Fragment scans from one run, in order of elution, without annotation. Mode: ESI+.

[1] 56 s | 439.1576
|peak_mz|intensity|
|-----|-----|
|439.1571|1000|
|163.0390|988|
|429.0706|921|
|273.0283|680|
|255.0173|648|
|237.0074|362|
|411.0591|282|
|189.0072|238|
|56.9657|218|
|161.0120|163|
|135.0441|123|
|393.0466|116|
|269.0338|116|
|143.0013|102|
|145.0286|95|
|367.0338|78|
|323.0431|72|
|347.0421|71|

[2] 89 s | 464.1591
|peak_mz|intensity|
|-----|-----|
|131.0493|1000|
|163.0754|490|
|103.0547|101|

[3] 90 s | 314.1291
|peak_mz|intensity|
|-----|-----|
|179.0602|1000|
|178.0582|973|
|177.0547|548|
|146.0320|398|
|145.0286|384|
|147.0338|269|
|314.1288|228|
|117.0338|99|
|118.0373|60|

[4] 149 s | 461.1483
|peak_mz|intensity|
|-----|-----|
|415.1423|1000|
|461.1484|440|
|341.1056|352|
|149.0122|126|
|131.0015|105|
|225.0435|89|
|285.0800|43|
|303.0898|41|

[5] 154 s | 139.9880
|peak_mz|intensity|
|-----|-----|
|74.0971|1000|
|116.9721|188|
|114.0891|146|
|56.9656|46|

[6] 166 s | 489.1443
|peak_mz|intensity|
|-----|-----|
|341.1058|1000|
|415.1421|973|
|489.1439|557|
|397.1323|550|
|443.1386|364|
|225.0423|268|
|149.0121|266|
|131.0018|172|
|359.1162|126|
|285.0800|81|
|112.9914|75|
|303.0908|70|
|323.0955|65|
|207.0327|59|
|56.9656|53|
|274.9367|48|
|243.0549|47|
|108.0377|45|

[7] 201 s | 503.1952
|peak_mz|intensity|
|-----|-----|
|457.1890|1000|
|341.1057|222|
|383.1512|162|
|131.0018|118|
|503.1920|117|
|149.0122|95|
|225.0436|92|
|380.9442|74|
|98.9233|66|
|96.1158|64|
|295.1116|60|
|71.9333|57|
|112.9915|54|

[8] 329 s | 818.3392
|peak_mz|intensity|
|-----|-----|
|131.0341|1000|
|57.0345|289|
|265.1071|279|
|173.0965|192|
|818.3301|142|
|577.2429|75|
|135.0806|54|
|454.3814|44|
|349.2007|41|

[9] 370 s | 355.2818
|peak_mz|intensity|
|-----|-----|
|355.2815|1000|
|308.8988|298|
|331.9181|99|
|218.8680|92|
|228.7970|71|
|135.0611|68|

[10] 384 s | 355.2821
|peak_mz|intensity|
|-----|-----|
|355.2823|1000|
|308.8998|145|
|218.8682|120|
|331.9164|98|
|321.2085|63|
|104.0788|59|
|326.9066|57|

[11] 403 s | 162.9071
|peak_mz|intensity|
|-----|-----|
|133.0286|1000|
|122.0712|948|
|135.0445|681|
|105.0447|285|

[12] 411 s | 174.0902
|peak_mz|intensity|
|-----|-----|
|174.0908|1000|
|92.0373|777|
|133.0635|467|
|132.0810|466|
|145.0891|178|
|65.0268|146|
|76.0494|127|
|92.0325|125|

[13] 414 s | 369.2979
|peak_mz|intensity|
|-----|-----|
|369.2981|1000|
|151.2689|79|
|169.6854|66|
|219.3549|66|
|68.5621|58|
|58.3238|55|

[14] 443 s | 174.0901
|peak_mz|intensity|
|-----|-----|
|174.0899|1000|
|92.0374|655|
|133.0635|486|
|65.0268|109|
|106.0529|101|
|147.0790|84|
|107.0480|32|
|132.0557|31|
|111.0556|31|

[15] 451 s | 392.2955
|peak_mz|intensity|
|-----|-----|
|392.2958|1000|
|149.0236|133|
|89.0607|112|
|87.0447|89|
|376.2670|84|
|111.9448|72|
|332.9539|63|
|244.2292|61|
|71.0865|61|
|250.9635|59|
|119.0567|55|
|50.0578|53|

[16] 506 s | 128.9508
|peak_mz|intensity|
|-----|-----|
|86.0071|1000|
|111.9687|242|
|95.0122|198|
|85.0076|192|
|112.1003|189|
|94.0127|47|
|123.9656|43|

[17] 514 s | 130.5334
|peak_mz|intensity|
|-----|-----|
|87.0046|1000|
|113.9639|272|
|96.0097|175|
|125.9610|54|
|77.9993|42|

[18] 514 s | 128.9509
|peak_mz|intensity|
|-----|-----|
|86.0071|1000|
|111.9687|205|
|95.0123|174|
|123.9659|124|
|69.9347|75|
|112.1000|68|
|105.9556|60|

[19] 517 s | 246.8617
|peak_mz|intensity|
|-----|-----|
|219.0906|1000|
|226.8934|592|
|208.8830|149|
|180.8886|129|
|190.0634|90|
|109.1012|60|
|51.9864|55|

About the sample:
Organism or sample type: Solanum tuberosum
Instrument: Orbitrap
Study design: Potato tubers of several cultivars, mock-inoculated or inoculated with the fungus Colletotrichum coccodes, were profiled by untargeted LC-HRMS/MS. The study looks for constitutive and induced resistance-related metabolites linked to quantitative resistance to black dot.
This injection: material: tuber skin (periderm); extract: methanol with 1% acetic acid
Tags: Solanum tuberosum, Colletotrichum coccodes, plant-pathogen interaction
